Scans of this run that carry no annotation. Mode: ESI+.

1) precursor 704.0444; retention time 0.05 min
- very strong: 644.008
- medium: 602.023
- weak: 84.958,622.034,645.009

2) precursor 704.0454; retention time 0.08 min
- very strong: 644.011
- medium: 602.018
- weak: 84.082,86.097,570.920,603.041,622.030,645.022

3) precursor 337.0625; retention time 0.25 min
- very strong: 204.025,279.056,337.063
- strong: 132.003,146.020,203.077
- medium: 138.052,160.037,175.045,178.010,182.043,217.057,221.050,233.051,261.045
- weak: 120.004,134.019,145.982,155.045,161.039,174.015,177.060,189.063,190.010,191.081,203.047,204.078,205.030,206.036,221.087,235.070,247.068,248.070,280.060,281.069,293.074

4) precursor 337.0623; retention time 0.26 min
- very strong: 337.063
- strong: 132.003,146.018,203.077,204.026,279.058
- medium: 103.983,138.053,160.034,164.030,169.038,175.045,178.009,189.058,217.057,221.050,231.057,233.053,235.068,261.049,271.049,317.059
- weak: 135.003,135.977,147.017,182.042,190.011,203.041,213.051,221.090,247.066,279.150,280.056,281.040,289.060

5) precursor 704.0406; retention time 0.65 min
- very strong: 644.011
- medium: 602.026,645.012
- weak: 84.959,86.100,622.041,646.014

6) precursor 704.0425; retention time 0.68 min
- very strong: 644.014
- medium: 602.027,645.014
- weak: 84.079,685.976,686.020

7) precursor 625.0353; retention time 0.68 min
- very strong: 622.029
- medium: 540.006,623.031
- weak: 477.990,558.018

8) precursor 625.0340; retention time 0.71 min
- very strong: 622.029
- medium: 540.006,623.032
- weak: 477.990,558.016

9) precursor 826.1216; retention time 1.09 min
- very strong: 622.029
- medium: 188.071,205.096,623.034
- weak: 189.073,624.041

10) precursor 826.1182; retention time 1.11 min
- very strong: 622.029
- strong: 188.071
- medium: 205.098,623.031
- weak: 146.060,189.075,206.099

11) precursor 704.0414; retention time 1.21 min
- very strong: 644.010
- medium: 84.080,602.030,622.028,645.008
- weak: 249.059,623.024,646.006

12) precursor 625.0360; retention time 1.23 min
- very strong: 622.029
- medium: 540.006,623.031
- weak: 477.990,558.016

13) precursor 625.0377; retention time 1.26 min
- very strong: 622.029
- medium: 540.006,623.032
- weak: 477.990,558.017

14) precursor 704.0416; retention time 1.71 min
- very strong: 644.013
- medium: 602.020,645.010
- weak: 86.096,685.973

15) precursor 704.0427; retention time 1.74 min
- very strong: 644.010
- medium: 602.029,645.015

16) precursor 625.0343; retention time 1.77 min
- very strong: 622.029
- medium: 540.007,623.032
- weak: 477.990,558.017

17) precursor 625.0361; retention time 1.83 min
- very strong: 622.028
- medium: 540.006,623.031
- weak: 477.990,558.017

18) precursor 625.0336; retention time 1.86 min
- very strong: 622.029
- medium: 540.006,623.031
- weak: 477.989,558.017

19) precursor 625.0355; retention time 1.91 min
- very strong: 622.029
- medium: 540.006,623.032
- weak: 477.990,558.017

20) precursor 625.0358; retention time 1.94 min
- very strong: 622.029
- medium: 540.006,623.031
- weak: 477.990,558.017

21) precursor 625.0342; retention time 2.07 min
- very strong: 622.028
- medium: 540.006,623.031
- weak: 477.991,558.017

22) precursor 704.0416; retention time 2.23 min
- very strong: 644.010
- medium: 602.021,645.010
- weak: 84.082,86.098,582.020,622.025,659.990,685.978

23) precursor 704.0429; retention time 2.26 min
- very strong: 644.008
- medium: 602.021,645.016
- weak: 84.082,622.024,685.966

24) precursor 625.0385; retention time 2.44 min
- very strong: 622.029
- medium: 540.007,623.032
- weak: 477.990,558.016

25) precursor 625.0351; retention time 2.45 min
- very strong: 622.029
- medium: 540.006,623.032
- weak: 477.990,558.017

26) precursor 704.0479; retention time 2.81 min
- very strong: 644.009
- medium: 602.024,645.013
- weak: 582.026,622.037

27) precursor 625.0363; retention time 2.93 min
- very strong: 622.029
- medium: 540.006,623.032
- weak: 477.990,558.017

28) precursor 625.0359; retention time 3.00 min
- very strong: 622.029
- medium: 540.006,623.031
- weak: 477.990,558.016

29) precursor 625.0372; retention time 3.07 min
- very strong: 622.029
- medium: 540.007,623.032
- weak: 477.989,558.017

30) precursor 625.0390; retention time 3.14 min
- very strong: 622.029
- medium: 540.006,623.032
- weak: 477.990,558.017

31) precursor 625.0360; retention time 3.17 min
- very strong: 622.029
- medium: 540.007,623.031
- weak: 477.990,558.017

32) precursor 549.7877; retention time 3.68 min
- very strong: 110.071
- strong: 159.092,296.149
- medium: 175.119,324.145,549.788
- weak: 86.097,93.044,111.072,130.067,138.065,158.090,165.077,169.077,195.091,217.081,228.097,251.127,252.001,261.120,270.106,271.181,279.127,288.122,297.155,306.124,307.122,329.142,339.135,357.153,384.261,435.171,442.231,472.282,472.745,481.261

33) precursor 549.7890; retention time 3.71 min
- very strong: 110.071
- strong: 296.151
- medium: 159.092,175.119,324.147,549.788
- weak: 83.060,86.097,111.076,130.064,132.083,138.065,156.114,158.088,160.095,165.079,169.078,195.089,201.124,216.102,228.098,246.109,251.130,270.105,271.177,288.134,288.201,297.152,306.119,316.125,339.129,341.185,357.138,540.778

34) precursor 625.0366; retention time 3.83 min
- very strong: 622.029
- medium: 540.006,623.031
- weak: 393.972,475.994,477.990,558.017

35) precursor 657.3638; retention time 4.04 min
- very strong: 657.366
- weak: 657.300

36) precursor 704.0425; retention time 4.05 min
- very strong: 644.009
- medium: 645.011
- weak: 602.020,622.030

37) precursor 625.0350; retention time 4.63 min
- very strong: 622.029
- medium: 540.006,623.032
- weak: 477.990,558.017

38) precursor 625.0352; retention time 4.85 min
- very strong: 622.029
- medium: 540.007,623.032
- weak: 477.991,558.018

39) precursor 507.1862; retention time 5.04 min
- very strong: 443.140
- medium: 136.922,154.933,172.944,190.954,195.958,213.971,407.121,425.130,444.146,461.147
- weak: 145.102,158.908,177.949,307.083,323.109,327.171,343.134,345.165,363.188,426.133,427.126,462.152,505.245

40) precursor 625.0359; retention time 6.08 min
- very strong: 622.029
- medium: 540.006,623.032
- weak: 477.991,558.017

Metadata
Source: Homo sapiens
Instrument: maXis
Clinical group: depression
Extract: ethanol-water (9:1)
Method: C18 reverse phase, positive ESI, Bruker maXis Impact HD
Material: blood plasma
Data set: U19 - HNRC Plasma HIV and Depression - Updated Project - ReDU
